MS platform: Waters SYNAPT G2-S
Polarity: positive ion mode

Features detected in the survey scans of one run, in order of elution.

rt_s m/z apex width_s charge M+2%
754 284.233 4.6e2 15 - -
754 283.224 2.7e3 5 1 -
754 327.252 1.7e3 5 - -
754 546.414 1.7e3 7 1 -
754 343.227 8.7e2 4 - -
754 668.648 5.6e2 6 - -
754 597.106 5.0e2 14 - -
754 327.082 4.6e2 5 - -
755 270.278 1.9e3 5 - -
755 117.063 1.5e3 5 - -
755 507.343 4.6e2 3 - -
756 368.429 3.8e3 7 1 -
756 313.215 1.6e3 7 1 -
756 502.386 1.3e3 6 1 -
756 668.640 7.6e2 33 - -
756 479.284 6.9e2 11 - -
756 329.191 6.5e2 8 - -
756 315.178 5.3e2 7 - -
757 441.328 7.9e2 7 - -
757 255.209 6.5e2 10 - -
757 458.356 6.2e2 7 - -
757 391.230 5.8e2 11 - -
757 419.284 5.4e2 8 - -
757 463.311 5.4e2 8 - -
757 265.250 5.3e2 16 - -
757 397.300 4.9e2 7 - -
758 331.227 2.1e3 5 1 -
758 708.586 1.1e3 17 1 -
758 375.255 1.1e3 7 - -
758 291.231 7.9e2 26 - -
758 485.359 5.3e2 15 - -
759 441.197 8.3e2 7 - -
759 327.080 5.2e2 61 - -
761 155.123 2.9e3 140 - -
761 550.446 5.2e2 31 - -
761 908.591 4.9e2 10 - -
762 638.629 1.2e3 24 1 -
762 730.518 6.1e2 9 - -
762 335.130 5.4e2 10 - -
762 354.287 4.5e2 20 - -
